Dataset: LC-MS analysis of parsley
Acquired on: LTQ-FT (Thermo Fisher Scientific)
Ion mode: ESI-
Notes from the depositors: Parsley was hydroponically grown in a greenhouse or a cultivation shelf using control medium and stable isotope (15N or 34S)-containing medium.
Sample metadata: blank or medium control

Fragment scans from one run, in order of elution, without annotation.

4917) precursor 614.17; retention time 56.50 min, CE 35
mz	Height [%]
274.97	18
283.14	12
347.39	9
517.86	10
546.46	34
551.63	13
552.79	7
567.23	12
568.22	70
569.07	12
574.69	6
593.40	100
597.15	15
599.79	6
604.98	65

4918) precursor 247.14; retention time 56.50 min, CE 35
mz	Height [%]
229.12	100
231.16	2

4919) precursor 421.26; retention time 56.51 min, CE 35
mz	Height [%]
244.99	3
276.92	4
291.17	8
293.15	11
301.11	6
303.30	2
304.05	7
307.20	3
309.20	3
325.20	18
327.08	6
334.24	5
344.55	4
348.88	3
353.21	17
357.30	50
358.30	12
361.25	10
372.72	6
375.13	100
375.90	2
376.80	2
381.02	4
384.09	8
385.04	3
386.38	4
393.88	8
394.56	5
397.58	11
402.76	9
412.18	6

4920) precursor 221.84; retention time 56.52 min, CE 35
mz	Height [%]
152.94	3
163.03	2
177.12	11
177.98	4
193.31	1
194.14	7
195.35	3
201.15	3
203.20	8
203.91	100
205.10	11
221.81	23

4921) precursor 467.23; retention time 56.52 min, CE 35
mz	Height [%]
217.38	4
232.44	2
276.57	9
321.23	7
324.90	3
331.33	5
335.33	28
352.75	3
362.71	4
369.27	5
371.41	6
378.10	19
384.06	3
393.07	10
399.33	15
400.09	12
403.42	4
406.95	7
408.96	12
419.45	12
420.46	38
421.17	87
421.95	19
423.28	68
424.03	12
429.08	15
430.40	20
431.18	5
443.81	16
447.28	9
448.97	100
449.57	22
450.32	13
453.20	3
457.79	46

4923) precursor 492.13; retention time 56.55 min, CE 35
mz	Height [%]
201.21	1
202.80	1
344.86	1
360.19	1
362.08	1
366.70	2
379.83	1
386.50	1
401.84	2
407.16	2
408.36	3
423.61	1
445.52	26
446.36	14
447.43	13
448.04	6
454.26	52
455.51	22
456.29	100
470.81	3
474.34	8
475.20	3
482.49	1
483.34	4

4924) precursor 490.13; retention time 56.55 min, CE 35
mz	Height [%]
303.04	2
331.62	1
382.17	1
382.95	1
393.44	3
394.38	1
399.37	1
416.11	3
422.10	1
432.50	1
443.13	3
444.01	5
447.25	2
452.21	4
453.64	6
454.30	100
462.79	1
471.87	6
472.61	1
480.89	1

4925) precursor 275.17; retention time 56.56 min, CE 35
mz	Height [%]
211.08	1
230.94	2
257.28	100
259.07	3

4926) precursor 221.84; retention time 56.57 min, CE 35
mz	Height [%]
139.14	5
158.98	2
175.89	2
177.01	6
177.89	13
183.89	2
199.77	5
203.31	11
203.91	100
205.29	7
206.42	2
219.02	2
221.87	4

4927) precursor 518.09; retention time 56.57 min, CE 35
mz	Height [%]
333.71	3
342.87	8
371.04	12
394.23	6
402.30	23
406.29	4
440.08	5
442.57	3
443.67	8
446.05	33
448.41	12
449.15	7
455.15	28
456.64	11
471.15	13
472.18	94
473.16	18
474.34	25
480.41	25
482.20	100
499.93	35
500.76	7
509.18	6
517.82	2

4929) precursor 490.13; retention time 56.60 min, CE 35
mz	Height [%]
309.92	2
325.53	1
443.31	2
443.98	3
454.23	100
458.13	2
471.55	5
472.50	3

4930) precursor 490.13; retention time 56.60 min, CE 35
mz	Height [%]
160.96	1
207.06	2
219.97	1
235.15	3
304.33	2
314.23	1
385.31	2
407.11	7
408.01	1
409.17	1
411.31	1
418.53	1
429.30	2
434.02	1
445.33	41
446.35	13
447.47	3
454.26	47
455.25	39
456.21	100
457.39	1
473.71	6
475.28	3
483.17	3

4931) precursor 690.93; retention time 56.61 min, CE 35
mz	Height [%]
442.26	21
509.14	8
562.41	15
569.71	12
572.52	15
595.83	9
606.42	35
613.67	14
623.02	100
626.80	32
644.48	30
645.22	15
647.11	54
655.29	9
659.47	50
663.13	9
667.03	23
671.97	11
672.99	58
682.00	65
690.61	27

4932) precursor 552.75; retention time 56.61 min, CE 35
mz	Height [%]
203.96	10
219.79	26
221.98	56
339.99	6
383.44	35
400.88	8
454.04	11
455.63	34
456.30	65
457.02	8
480.15	20
480.99	7
485.14	31
491.31	5
507.08	12
509.15	22
514.80	58
516.10	14
517.08	45
532.21	35
534.53	100
535.18	9
549.22	3

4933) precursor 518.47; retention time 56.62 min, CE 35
mz	Height [%]
264.99	3
291.16	4
298.30	2
340.98	4
404.01	10
413.29	28
421.97	7
424.67	8
432.32	3
432.99	2
444.47	5
446.13	3
449.66	1
451.06	4
455.56	2
456.44	19
463.80	6
472.42	10
473.03	6
474.05	12
480.06	3
482.17	100
483.27	33
487.43	9
498.61	2
499.93	48
500.88	7
509.50	7

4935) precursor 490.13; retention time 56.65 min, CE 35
mz	Height [%]
201.84	1
389.52	1
397.51	1
400.58	3
427.33	1
443.41	1
444.30	5
452.32	3
454.23	100
455.20	3
466.37	2
471.60	2
472.29	2

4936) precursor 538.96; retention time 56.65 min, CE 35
mz	Height [%]
179.77	1
180.66	1
200.84	1
217.99	2
281.20	2
367.23	1
431.03	100
451.20	1
470.90	1
472.37	3
477.46	2
492.75	4
493.60	3
495.09	1
503.26	6
512.64	1
520.81	1
521.55	2

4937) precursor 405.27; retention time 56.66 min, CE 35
mz	Height [%]
152.90	3
160.76	1
190.90	2
235.46	1
252.12	2
255.04	1
275.34	1
276.99	2
281.35	2
285.19	2
291.50	1
295.16	2
309.03	7
309.73	3
315.02	2
319.29	1
325.07	1
331.22	9
333.43	2
337.74	2
341.40	22
350.92	4
359.35	100
360.89	8
361.59	4
367.39	1
369.37	6
370.14	11
377.54	5
385.00	6
387.33	7

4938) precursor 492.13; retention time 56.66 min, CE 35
mz	Height [%]
200.82	1
273.95	3
349.61	1
365.47	3
366.25	2
405.98	1
406.97	3
419.50	1
427.26	4
428.28	1
433.10	1
445.43	54
446.24	14
446.86	2
448.94	3
453.08	1
454.27	57
455.27	27
456.32	100
459.68	1
469.09	5
473.43	3
474.14	4
482.04	1
482.96	2
491.90	1

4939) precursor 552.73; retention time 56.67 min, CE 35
mz	Height [%]
175.71	11
205.10	4
221.89	40
226.40	41
259.25	8
298.87	6
323.14	5
353.90	3
416.20	3
454.15	7
456.33	100
457.39	14
463.23	4
471.36	5
495.04	24
506.20	49
507.45	6
508.26	17
509.69	16
514.14	13
516.29	46
534.43	44
535.06	13
536.28	21
537.55	6

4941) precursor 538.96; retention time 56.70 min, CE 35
mz	Height [%]
168.99	2
208.77	1
281.05	4
309.32	3
357.31	2
431.05	100
471.08	1
474.70	1
492.51	4
493.51	3
495.85	2
497.80	2
500.04	2
503.57	2
519.25	1
520.95	9
521.57	6

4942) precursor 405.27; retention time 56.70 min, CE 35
mz	Height [%]
139.82	3
229.47	3
230.35	2
231.31	1
263.38	2
289.05	1
291.18	2
301.27	2
308.97	1
309.97	2
312.04	2
327.36	3
333.32	1
334.35	2
337.15	2
341.31	17
359.24	100
359.96	1
368.24	1
369.30	3
370.20	8
385.02	1
387.11	13
388.00	1
392.88	2

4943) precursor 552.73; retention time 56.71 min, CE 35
mz	Height [%]
203.78	5
219.67	22
221.99	28
307.39	13
309.84	5
333.36	4
415.12	6
425.11	13
439.09	14
454.38	8
456.43	100
457.35	11
467.19	3
478.63	23
488.35	2
492.10	14
495.30	13
506.63	34
514.34	19
516.26	25
521.01	2
534.06	20
534.78	10
536.13	6
550.87	12

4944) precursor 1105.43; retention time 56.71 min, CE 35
mz	Height [%]
826.99	9
994.28	100
1050.78	27
1083.44	12
1086.31	81
1088.07	15
1105.69	44

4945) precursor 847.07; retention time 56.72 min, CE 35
mz	Height [%]
515.92	63
522.26	15
544.72	21
626.75	16
733.00	24
754.88	93
782.82	37
800.09	25
803.66	32
804.91	30
828.69	100
829.81	71
837.52	77
846.76	85

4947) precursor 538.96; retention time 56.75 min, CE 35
mz	Height [%]
169.05	3
282.24	2
392.83	1
395.05	4
431.03	100
442.36	1
475.64	1
492.06	2
493.23	10
495.39	3
520.99	4
528.52	12
534.86	2

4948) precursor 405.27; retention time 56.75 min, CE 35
mz	Height [%]
193.23	3
201.31	1
219.20	3
227.08	1
257.17	2
287.25	1
291.19	1
296.98	3
321.36	1
333.39	3
336.97	2
341.34	31
343.10	1
347.36	1
354.27	3
359.30	100
360.20	1
361.05	2
367.42	1
369.97	7
387.35	16
389.00	1

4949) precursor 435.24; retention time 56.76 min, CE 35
mz	Height [%]
205.39	13
217.37	7
248.97	29
269.00	16
271.23	12
288.96	8
297.43	10
307.03	5
321.48	19
323.08	10
333.33	5
345.25	7
350.08	24
350.77	16
359.32	19
367.26	17
371.30	86
379.21	6
389.04	89
389.91	70
391.05	43
392.91	5
395.23	14
398.09	31
399.20	68
400.06	60
403.02	8
408.31	100
415.08	7
416.98	40
418.03	25
421.24	9

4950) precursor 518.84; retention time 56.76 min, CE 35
mz	Height [%]
250.84	2
315.26	3
335.04	4
352.99	2
371.20	2
402.89	7
405.10	6
425.27	6
445.53	4
446.89	18
455.61	28
456.46	5
458.40	3
464.32	2
472.32	17
472.98	3
473.83	17
475.82	2
480.33	4
481.11	2
482.25	100
483.06	13
489.77	4
491.44	3
510.00	8
510.61	34
514.24	2

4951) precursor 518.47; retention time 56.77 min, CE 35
mz	Height [%]
247.68	4
252.24	8
372.04	5
426.37	3
432.75	6
440.06	8
443.32	7
446.96	4
449.33	9
450.07	22
455.32	6
456.11	12
472.05	77
473.78	28
474.97	6
480.21	16
482.15	100
483.11	12
483.74	3
499.76	38
500.91	65
510.52	22

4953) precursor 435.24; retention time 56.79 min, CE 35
mz	Height [%]
170.98	5
173.24	8
201.11	8
243.19	38
285.37	5
287.00	8
304.88	8
305.97	10
317.21	8
327.46	3
328.95	13
331.96	6
338.99	13
353.57	33
361.07	12
363.18	6
366.80	6
371.44	23
373.39	15
377.16	44
385.32	8
389.17	93
390.13	28
391.63	17
398.64	32
400.06	45
400.67	22
404.64	18
407.30	12
408.13	7
413.60	3
415.29	4
416.93	100
417.60	5

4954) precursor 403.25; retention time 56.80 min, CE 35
mz	Height [%]
143.17	3
213.47	4
231.17	8
233.24	4
247.14	9
289.13	5
290.96	4
301.39	3
303.04	10
306.83	21
309.25	12
311.09	6
317.36	8
335.05	5
339.48	73
341.27	22
344.93	7
346.27	3
357.11	100
357.99	4
358.94	37
359.92	32
365.11	12
366.04	7
367.32	22
368.17	2
369.42	9
374.97	7
381.98	6
385.07	95
386.00	12

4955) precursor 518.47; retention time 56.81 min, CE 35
mz	Height [%]
315.91	10
329.08	8
391.31	3
404.41	12
422.12	23
423.23	5
425.89	8
430.24	6
446.41	20
450.00	9
455.30	47
456.14	7
457.94	14
472.74	40
474.40	19
475.65	23
480.28	32
482.29	100
483.19	27
490.29	7
492.91	4
499.97	19
508.89	28

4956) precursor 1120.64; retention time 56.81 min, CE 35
mz	Height [%]
974.90	40
1053.37	22
1080.79	100
1098.15	54

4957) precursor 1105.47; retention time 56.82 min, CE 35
mz	Height [%]
644.18	9
744.29	20
857.74	7
893.94	62
1050.81	38
1060.05	80
1064.41	8
1066.36	7
1078.01	26
1086.02	100
1105.73	14

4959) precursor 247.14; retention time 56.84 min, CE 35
mz	Height [%]
183.91	1
229.14	100
231.09	2

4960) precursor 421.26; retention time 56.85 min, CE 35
mz	Height [%]
290.64	31
325.25	25
329.54	7
332.26	2
339.37	52
341.23	17
342.11	3
346.88	5
348.02	3
349.19	16
353.17	2
357.20	28
358.36	4
375.12	100
375.85	3
376.72	8
377.59	6
385.07	57
386.05	89
390.87	13
401.31	10
403.19	89
404.01	4
405.38	7
410.72	5
412.51	13
418.86	14

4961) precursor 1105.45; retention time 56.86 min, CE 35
mz	Height [%]
605.54	51
976.00	25
1017.69	35
1059.75	55
1084.07	100
1086.30	58
1105.45	20

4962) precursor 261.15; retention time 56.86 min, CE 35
mz	Height [%]
214.89	2
243.16	100
243.97	1
245.26	3

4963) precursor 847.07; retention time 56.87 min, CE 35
mz	Height [%]
642.02	100
711.80	29
722.14	55
737.23	14
789.63	38
801.19	24
803.84	90
805.96	25
810.32	77
829.05	97
